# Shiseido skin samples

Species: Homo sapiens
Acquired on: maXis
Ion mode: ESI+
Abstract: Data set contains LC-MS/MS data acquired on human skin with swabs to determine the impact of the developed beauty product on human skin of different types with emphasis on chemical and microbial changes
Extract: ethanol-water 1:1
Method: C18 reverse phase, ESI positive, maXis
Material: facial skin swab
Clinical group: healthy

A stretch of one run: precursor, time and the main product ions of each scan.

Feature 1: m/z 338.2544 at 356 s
296.2926 100
207.1342 20
239.2488 20
269.9214 19
313.0338 17
227.0501 16
207.0250 15
109.1028 13
171.1688 13
225.0337 13
294.2739 13
281.1031 13
325.1962 13
296.3540 12
302.9678 12
276.9294 10
290.9013 9
249.0483 7

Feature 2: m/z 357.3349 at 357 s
296.2929 100
297.2976 29
107.0682 14
187.0317 5
344.1884 4
275.2653 4
308.9062 4
125.0797 3
330.2065 3
239.2359 3
327.1176 3
332.9288 3
215.0544 3
355.2832 3
296.3525 3
191.1430 3
268.2637 3
342.8032 2

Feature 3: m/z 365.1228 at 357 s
135.0648 100
345.2645 60
117.0534 44
363.2297 29
135.0972 28
189.1248 27
189.0625 27
293.1760 25
253.2454 25
301.1258 24
303.1803 24
269.1663 23
349.2276 22
363.3340 22
156.0947 21
283.1689 21
347.0710 20
301.0973 17

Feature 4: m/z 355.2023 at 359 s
107.0701 100
296.2920 29
275.2603 11
187.0257 10
261.2188 7
143.0906 7
331.3069 5
280.2482 4
331.2304 4
245.2257 4
85.1010 4
107.0927 4
108.0760 4
348.6933 4
214.2221 3
349.2491 3
295.2301 3
276.2540 3

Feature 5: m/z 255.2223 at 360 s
219.2112 100
237.2191 92
121.0974 62
115.0779 53
129.0910 46
238.2198 44
149.1313 35
109.1002 33
139.1074 32
177.1594 32
220.2156 32
171.1723 28
195.2088 28
163.1457 23
153.1264 22
101.0582 19
85.1013 19
167.1406 18

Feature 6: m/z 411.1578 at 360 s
393.1626 100
243.1594 99
395.1556 93
259.1568 85
331.2148 56
377.2816 52
313.2037 50
374.2577 50
224.0624 48
392.3004 47
261.1694 45
349.2290 43
320.2238 42
399.8568 42
336.9389 40
356.1831 40
251.1467 39
306.1982 39

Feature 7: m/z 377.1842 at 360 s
297.2385 100
298.2438 23
336.8867 15
190.1574 12
123.0035 12
231.0500 12
375.2601 11
171.1250 10
113.1343 10
277.1932 8
233.1222 7
137.9749 3
88.0907 3

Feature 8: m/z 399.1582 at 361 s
381.1595 100
397.2882 38
382.1653 29
301.2024 25
283.1916 20
319.2094 15
363.1535 14
261.1763 14
243.1629 14
225.1503 13
296.2828 9
279.1874 8
383.1634 7
364.1513 7
396.7971 7
381.3883 7
370.8073 6
363.4098 5

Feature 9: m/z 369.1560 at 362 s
142.9393 100
367.2383 37
147.0642 33
175.9465 32
288.1611 28
237.0812 27
350.4277 25
283.1468 24
117.0899 19
322.3122 18
225.0381 16
303.8548 12

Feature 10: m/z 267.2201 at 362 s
251.2388 100
129.0906 93
236.1156 85
149.1308 79
249.2007 76
248.2066 63
194.9086 38
161.1451 25

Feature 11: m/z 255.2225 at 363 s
237.2253 100
219.2090 92
195.1752 48
149.1308 46
181.1589 45
157.1187 43
107.0820 36
139.1062 28
111.0770 25
125.1311 25
101.0579 24
177.0139 23
95.0827 22
235.9504 22
163.1482 21
154.1329 21
197.0959 20
101.0959 19

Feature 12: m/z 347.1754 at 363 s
267.2296 100
113.1350 14
329.1962 12
344.0764 10
335.0647 10
268.2343 10
345.1910 9
258.0757 9
164.0763 8
217.0270 8
273.0164 8
329.3805 7
190.0087 7
255.2295 7
311.1990 6
331.2901 6
325.1406 6
189.0873 5

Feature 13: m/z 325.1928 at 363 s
323.2160 100
99.1127 39
119.0842 25
317.6949 24
309.9204 22
85.0997 19
113.1210 18
143.0865 18
257.0175 17
279.1625 17
291.1732 16
245.1515 15
285.0496 14
86.1007 14
155.0598 14
217.0923 14
268.3042 13
211.1948 13

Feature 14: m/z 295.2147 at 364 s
293.2096 100
219.2098 69
229.9171 69
167.1123 68
99.0773 67
135.1176 66
101.0579 64
113.0537 60
107.0988 55
179.1420 54
241.2000 49
212.9155 47
293.1493 47
237.0873 42
99.0450 40
291.7677 36
255.1213 34
255.2336 33

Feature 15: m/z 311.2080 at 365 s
290.0104 100
309.1248 83
253.9131 82
251.9025 74
271.1409 64
154.0219 59
136.0484 58
153.0752 54
264.9173 53
192.0690 49
157.1196 16

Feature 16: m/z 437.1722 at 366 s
419.1759 100
375.2403 46
313.1992 30
435.2783 30
305.1974 28
287.1877 27
331.2164 26
421.2261 25
277.0030 23
243.1620 22
349.2291 18
376.2435 18
401.1790 16
241.1482 15
259.1576 15
261.1807 14
373.2158 14
424.0093 14

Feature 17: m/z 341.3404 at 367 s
163.0754 100
296.2946 54
105.0353 12
297.2973 10
239.2378 6
164.0750 5
240.2246 5
339.1925 5
208.8733 5
266.2202 5
307.2128 4
228.0835 4
144.9400 4
298.3010 3
239.1266 3

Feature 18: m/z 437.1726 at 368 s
419.1806 100
401.1633 15
421.1717 12
421.2240 11
435.2696 11
269.1779 11
269.9025 11
117.0947 10
355.2088 10
331.2455 10
390.2580 10
365.1535 9
202.1062 9
215.1277 9
261.1499 9
365.2769 9
219.0995 9
277.0013 9

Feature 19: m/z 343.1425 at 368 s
163.0736 100
341.3531 73
296.2949 59
164.0791 14
275.1366 8
327.1979 7
199.0216 7
105.0304 7
327.2632 6
159.0136 6
106.0450 5
341.2601 5
177.0768 4
326.2014 4
297.2988 3
245.0753 3
329.1638 3
339.8110 3

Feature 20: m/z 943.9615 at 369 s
895.2936 100
941.5543 94
745.7219 93
395.1554 91
481.2123 91
486.9461 91
409.1806 89
407.2106 85
663.3171 85
575.3619 84
505.9156 79
526.7518 77
662.2759 76
416.7092 72
719.4122 72
487.2757 70
221.1138 68
303.1512 68

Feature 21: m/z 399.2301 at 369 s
319.2874 100
151.1050 27
238.0695 26
351.1965 23
397.3830 22
227.0849 21
369.1918 20
86.0305 19
288.7984 18
320.2809 18
283.2654 16
321.2939 16
288.1837 14
379.1794 14
200.0943 14
219.1749 14
233.2222 14
233.0586 14

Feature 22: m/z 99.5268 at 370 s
97.0265 100
79.0164 45
77.9991 30
90.9476 22
88.9942 6

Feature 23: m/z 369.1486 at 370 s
172.9389 100
190.9548 57
208.9640 54
351.1461 50
185.1247 38
333.1434 34
367.3747 32
352.1849 31
367.2289 29
354.1627 29
122.0677 29
367.2663 28
135.1188 27
191.9542 27
136.9249 26
174.9367 25
352.1598 22
252.9113 22

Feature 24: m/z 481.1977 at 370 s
419.2678 100
331.2140 57
243.1655 53
287.1914 39
332.2154 37
401.2533 37
261.1707 35
259.1559 33
376.2480 28
375.2246 21
225.1466 20
313.2083 20
399.2412 20
377.2560 19
217.1050 19
262.1776 18
241.1442 18
117.0896 17

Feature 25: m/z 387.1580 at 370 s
369.1624 100
190.9519 42
172.9430 21
351.1481 19
370.1623 18
333.1378 13
154.9327 11
210.9593 10
208.9719 10
346.1956 9
228.1136 8
353.1797 7
183.1551 7
330.8618 6
362.1331 6
183.0308 5
378.0019 5
136.9225 5

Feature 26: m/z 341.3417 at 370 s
296.2927 100
297.2967 28
240.2374 20
95.0858 13
163.0702 12
87.0570 11
310.3121 11
339.1588 10
142.9340 9
296.0810 9
292.8190 8
135.0438 8
148.9897 8
175.1091 7
337.1739 7
298.3036 6
323.2452 6
251.0952 3

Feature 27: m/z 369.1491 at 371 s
351.1513 100
154.9289 74
322.2939 59
333.1365 56
171.0543 56
208.9642 55
174.9618 50
367.2069 50
214.0740 49
174.9383 44
190.9494 44
231.0564 43
354.1682 43
172.9338 41
306.0730 40
336.9643 40
239.1457 38
239.2140 38

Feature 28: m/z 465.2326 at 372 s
385.2923 100
355.0755 15
198.9647 14
386.2904 13
385.2130 9
311.0842 8
109.1010 8
370.3718 7
193.1079 7
356.1036 7
142.9424 6
139.0731 5
334.1898 5
123.0412 5
224.9500 5
333.0989 5
463.2939 4
421.1299 4

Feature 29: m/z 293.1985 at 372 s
277.2149 100
291.1941 51
95.0866 32
151.1114 28
226.1601 24
228.0504 6
236.7350 6
217.1870 6

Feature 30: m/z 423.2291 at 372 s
198.9894 100
113.1323 29
180.9780 17
263.8884 11
404.7157 11
142.0911 10
200.9797 10
195.1367 10
307.7107 9
90.9748 7
245.0705 7
364.1405 7
303.0955 6
182.9760 6
99.0056 6
273.1760 6
322.1426 6
182.9922 6

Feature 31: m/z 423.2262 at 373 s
198.9906 100
180.9804 27
113.1339 24
101.0235 16
151.0965 10
159.1252 9
216.9974 9
257.1427 8
99.0263 7
117.0331 7
182.9739 7
301.0978 6
184.0764 6
118.0198 6
207.0552 5
261.2201 5
346.8573 5
322.3179 5

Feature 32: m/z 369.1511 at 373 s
323.3119 100
273.9109 98
307.8308 91
322.3017 83
190.9523 79
208.9578 79
330.3938 66
229.9646 64
326.1622 62
327.2041 60
253.1802 58
207.1050 56
223.0973 56
265.2482 54
283.0926 54
328.1873 51
367.3723 44
351.1530 40

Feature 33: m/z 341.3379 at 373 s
296.2940 100
163.0653 21
224.0456 21
301.1300 19
235.9197 14
121.0611 12
339.1621 11
296.2397 10
297.2850 5
296.3407 3

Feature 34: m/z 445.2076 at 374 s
333.0992 100
220.9703 77
202.9607 37
335.0961 12
334.1023 11
315.0897 7
443.2878 7
275.9015 5
238.9777 5
153.1276 4
123.0474 4
363.3100 4
273.0108 4
316.0952 4
221.0461 4
99.9847 4
254.1425 4
310.1425 4

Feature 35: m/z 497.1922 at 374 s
293.1249 100
275.1125 43
323.0822 39
341.0931 31
385.0831 25
210.9564 23
257.1060 23
403.0960 21
192.9464 20
294.1359 20
479.2004 19
495.3063 19
162.9912 18
290.9701 17
254.9462 16
305.0759 16
309.2762 13
241.1107 13

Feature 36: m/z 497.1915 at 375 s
293.1266 100
275.1157 83
323.0773 26
277.1408 25
210.9587 25
272.9497 24
486.1630 24
494.3082 24
373.2639 23
290.9681 23
303.1102 22
431.9240 22
479.1921 21
287.0535 20
479.4423 19
262.1212 19
162.9932 18
261.1297 18

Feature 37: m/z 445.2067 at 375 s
220.9711 100
333.0951 49
202.9585 47
443.2906 26
247.1239 10
421.1803 9
121.0597 9
139.0522 9
221.9741 9
295.0461 9
411.3107 9
443.4331 9
235.1382 8
385.1944 8
399.9052 8
323.1508 8
250.9262 8
245.0681 7

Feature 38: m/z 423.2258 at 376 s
198.9903 100
113.1306 32
200.9857 18
180.9808 17
82.0709 12
321.2397 11
387.2399 9
99.0815 9
421.2607 9
408.3445 9
199.9930 9
199.1089 8
296.0838 8
197.1352 8
331.2174 7
269.0803 7
173.1426 7
297.0927 7

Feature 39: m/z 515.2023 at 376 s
497.2210 100
293.1270 60
323.0768 26
498.1968 26
247.0529 25
343.0692 24
178.1178 24
238.1510 22
209.0926 22
303.1152 22
189.0415 21
376.1707 20
195.1342 19
447.2712 19
291.2300 18
313.1487 18
353.1953 18
447.3442 18

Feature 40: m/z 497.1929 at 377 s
293.1241 100
245.1557 88
214.1376 68
485.1193 60
337.0592 48
451.4865 47
192.9422 46
455.5023 46
278.0922 45
339.2929 45
191.1770 43
315.8453 40
193.1267 39
272.9500 39
257.1052 37
343.1313 35
371.1678 33
227.1328 32

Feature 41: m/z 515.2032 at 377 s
293.1209 100
331.2083 81
497.2063 69
309.2809 68
489.2344 48
255.2341 45
468.1773 45
133.0918 44
292.8955 44
327.1892 43
469.8020 43
460.3853 42
366.1427 42
413.1867 41
259.1641 41
233.0824 39
290.9772 39
407.2310 39

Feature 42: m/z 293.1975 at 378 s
275.1487 100
283.1845 65
276.1537 59
95.0837 41
221.8634 38
223.0894 36
165.0952 35
240.1364 35
184.1035 21
196.8165 10
257.1904 10

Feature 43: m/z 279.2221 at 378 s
219.2088 100
135.0803 65
163.1080 56
167.1063 53
261.2246 53
81.0675 51
243.2120 45
133.1008 41
149.0953 40
149.0265 36
153.0875 36
157.0985 33
93.0716 30
107.0837 30
153.1237 25
118.0728 24
150.0956 22
175.1427 21

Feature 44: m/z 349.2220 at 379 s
125.0958 100
195.1206 82
189.1588 68
234.1362 62
299.9039 62
249.0661 61
302.8896 57
290.2822 53
153.0148 51
342.2271 51
347.2161 49
269.1422 48
309.1624 46
347.1821 46
263.0835 41
329.2423 38
217.1223 37
303.1810 37

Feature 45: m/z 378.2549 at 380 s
140.0360 100
142.0334 5
255.8784 5
141.0402 5
281.0945 5
308.9152 5
322.9894 5
163.0317 4
344.8752 4
220.0063 4
370.2029 4
273.1028 4
301.2282 4
303.1886 4
256.1049 3
355.1718 3
363.3063 3
97.0985 3

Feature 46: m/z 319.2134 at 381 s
317.2102 100
303.2515 98
235.1092 92
161.0947 85
223.2091 68
316.8960 65
232.9316 62
98.1028 56
291.1414 56
242.9017 53
287.1120 47
266.9644 38
299.8753 34
299.1562 28
248.9705 13

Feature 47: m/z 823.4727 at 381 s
819.4918 100
663.3133 98
251.0272 92
89.0645 83
175.1021 81
251.1969 77
497.1140 75
681.6829 75
497.4809 71
123.0817 71
501.3034 68
686.7546 68
364.2094 66
621.3396 66
820.3640 66
821.5108 66
284.2676 64
657.3409 63

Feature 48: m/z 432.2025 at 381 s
416.2099 100
430.3266 29
207.1402 29
419.0984 27
339.2281 25
236.8677 25
415.1895 24
137.0914 23
320.2302 23
304.0947 23
277.0923 21
430.2843 21
179.1674 21
402.7032 20
209.1109 19
429.3147 19
229.1400 18
417.2315 18

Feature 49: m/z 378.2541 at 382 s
140.0369 100
376.2096 13
376.7108 7
184.9403 6
370.8648 6
307.3442 6
186.9183 5
101.0586 5
262.1030 5
367.7087 5
224.1181 4
265.1289 4
356.8907 4
331.2222 4
247.0803 4
290.0858 4
327.8864 4
252.8585 4

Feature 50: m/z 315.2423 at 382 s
223.2006 100
205.1959 59
224.2092 54
95.0872 45
118.0842 43
297.2356 42
94.0709 34
309.9115 34
125.0999 33
93.0685 31
121.1129 30
298.2732 30
86.0942 29
313.2087 28
97.0649 27
149.1298 25
224.8596 10
301.9606 9

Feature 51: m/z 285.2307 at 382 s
85.0998 100
171.0348 92
108.0903 83
137.1257 76
267.2285 76
191.1770 74
283.2612 73
197.1873 66
247.2425 64
212.9155 61
152.1501 58
181.1857 57
195.1930 55
249.2181 55
95.0846 53
266.2518 50
241.1549 45
267.2665 34

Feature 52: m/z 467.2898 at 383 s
465.2953 100
186.1191 99
464.7985 74
150.0618 67
389.2499 65
215.1411 61
464.9378 57
400.2240 55
396.7566 54
449.3432 53
81.0304 48
429.2614 47
391.8590 46
117.0887 45
239.1232 43
332.2249 42
387.6860 42
428.4868 42

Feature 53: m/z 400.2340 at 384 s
398.3560 100
309.2747 89
202.0685 33
380.7013 29
296.2912 26
162.0183 25
383.8545 24
160.1269 24
353.2003 22
179.1807 22
110.1049 21
365.2962 21
358.7498 20
295.0927 20
369.7456 20
376.2402 20
197.0490 19
315.1907 19

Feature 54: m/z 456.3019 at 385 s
117.0890 100
447.2889 51
81.0304 46
175.1371 39
112.0319 35
233.1797 34
389.2563 34
380.1968 31
371.2405 28
405.8540 28
453.7496 27
105.0666 27
428.9875 25
221.1313 25
429.2757 24
344.8983 23
357.2164 23
430.2911 23

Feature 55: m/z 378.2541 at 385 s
140.0370 100
159.1104 24
341.2006 22
375.2455 20
265.0537 20
357.8528 20
376.2173 20
347.2411 20
359.2142 20
135.0470 20
339.6941 20
335.1987 19
251.1626 19
369.8745 18
361.1483 17
231.1037 17
268.1640 16
247.0960 15

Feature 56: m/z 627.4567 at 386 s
325.2356 100
326.2365 30
327.2014 10
327.2362 5
323.2519 4
478.3600 2
133.0869 2
283.1801 2
376.6534 2
586.3527 2
141.0719 2
474.3151 2
264.1127 2
349.1850 2
610.4521 2

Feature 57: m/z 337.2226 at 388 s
273.8873 100
123.0413 79
233.8925 77
199.0591 75
162.9913 71
226.9753 63
229.1927 55
313.1817 55
275.1631 52
235.0771 51
159.0507 14
315.1884 10

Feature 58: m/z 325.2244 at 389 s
323.2541 100
306.2849 28
267.2726 16
99.1209 14
127.0741 13
315.1853 13
293.2121 12
199.0070 12
265.2457 12
251.0851 8
304.9608 7
196.1000 6
260.2072 6
304.7105 6
323.0526 5
216.2372 5
307.8232 4

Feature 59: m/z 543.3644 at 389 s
509.3448 100
520.3167 87
133.0841 62
534.1110 54
470.8365 44
373.2507 41
481.2492 38
464.2996 35
541.8317 35
431.4736 35
240.1091 33
439.2019 33
330.9078 32
256.8904 32
177.1140 32
213.2208 30
219.1750 30
476.2784 30

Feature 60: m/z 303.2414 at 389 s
285.2444 100
211.2080 84
193.1960 20
111.1246 17
109.1268 17
75.0411 17
252.0998 16
90.0611 15
99.1018 14
163.0673 13
95.0852 12
174.1385 12
230.2163 11
276.9149 11
229.2103 11
110.1252 11
216.1167 11
274.9189 10

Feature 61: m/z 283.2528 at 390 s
95.0882 100
153.1594 99
143.1058 93
151.1105 86
97.0606 78
264.2407 70
207.1754 66
221.2252 62
155.9210 61
265.2617 57
153.1231 55
222.2245 42
260.1448 30

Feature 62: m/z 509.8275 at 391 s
509.8343 100
327.2025 87
133.0824 76
89.0582 67
507.3308 46
501.8451 35
501.3414 33
127.1450 32
264.1187 30
507.4878 29
207.1928 29
289.1531 29
113.1346 27
180.1062 26
244.1081 26
285.0778 26
417.2426 25
147.0985 22

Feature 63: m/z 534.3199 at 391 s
531.3829 100
133.0855 63
471.2525 55
257.2458 50
217.1258 48
532.3961 48
341.1916 47
429.2773 45
232.1219 42
177.1104 42
183.1154 40
323.1199 40
175.9887 37
304.2002 36
501.8357 36
372.2448 34
392.1695 34
189.1089 34

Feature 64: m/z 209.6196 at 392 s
167.0220 100
149.0112 55
95.0853 36
198.1209 33
130.9996 30
189.1181 26
123.1174 24
135.1138 22
109.0997 21
192.1804 21
96.0881 20
194.1239 18
138.0997 14
150.1033 14

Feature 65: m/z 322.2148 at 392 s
303.1854 100
285.2394 51
286.2412 39
167.0237 31
223.0519 31
212.2121 29
285.1722 21
305.2272 20
109.0693 19
226.0685 19
211.2074 17
131.0815 15
191.1444 14
303.2492 14
304.1783 13
167.1056 13
174.1531 13
299.1443 12

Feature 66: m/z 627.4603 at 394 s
627.4653 100
89.0590 99
117.0945 26
452.4373 21
137.1507 21
625.4373 20
625.8776 19
353.2128 18
325.2277 18
617.1265 17
622.3552 17
492.5412 17
459.2789 16
371.2422 16
365.2936 16
177.1069 15
161.1173 15
427.1983 15

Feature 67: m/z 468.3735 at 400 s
451.3618 100
452.3662 23
283.1727 15
453.3687 7
177.1120 7
133.0849 6
257.2451 5
221.1469 3
410.3573 3
284.1788 3
97.1018 3
466.3944 3
111.1177 3
301.2700 3
348.7607 3
313.9804 2
113.1309 2
180.9722 2

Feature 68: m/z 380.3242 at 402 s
363.3097 100
133.0878 28
264.1211 28
195.1228 27
140.0543 22
339.4091 21
364.3103 21
124.0839 21
361.2061 21
362.2095 20
346.9137 19
365.2353 19
247.0352 19
249.1077 16
171.1158 15
314.8832 15
275.2567 15
257.2514 14

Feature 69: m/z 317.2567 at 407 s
299.2587 100
225.2231 41
109.1008 14
95.0841 13
83.0847 12
301.2727 12
300.2517 10
81.0737 9
149.0528 8
110.0993 8
97.1054 8
123.1140 6
207.2132 6
207.0509 6
165.1572 6
125.1301 6
127.1410 5
223.2073 5

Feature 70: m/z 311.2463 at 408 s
295.2646 100
141.0566 64
264.9778 64
245.1386 52
264.3123 51
227.0552 50
291.2297 30
258.9734 18

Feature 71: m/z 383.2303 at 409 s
107.0683 100
187.0246 24
233.1062 13
383.2289 8
174.0850 8
99.1084 8
314.2063 7
363.2763 7
293.1404 7
359.1015 7
113.1288 6
205.0400 6
324.3217 5
254.8732 5
365.3257 4
304.2925 4
357.2252 4
303.2887 4

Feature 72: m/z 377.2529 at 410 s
201.1523 100
255.0961 89
225.1255 84
375.3042 81
97.0637 71
269.2496 71
307.2219 71
321.1473 71
213.0388 67
287.8424 50

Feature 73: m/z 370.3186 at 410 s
324.3217 100
325.3253 31
129.0578 29
245.0743 21
324.3650 20
237.1034 19
333.2763 19
337.2250 18
106.0818 15
357.2321 15
350.3119 15
189.1620 13
337.2747 13
343.2437 12
211.0550 8
171.1173 8
138.9546 4
259.8546 4

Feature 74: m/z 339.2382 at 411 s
337.1031 100
249.1225 82
211.1072 66
227.0986 61
314.1507 59
203.1290 57
228.1011 52
277.2183 44
296.2932 43
153.0062 36
307.1168 36
336.0953 35
321.1865 33
315.9250 31
336.8887 30
263.2407 29
307.6634 26
335.9591 26
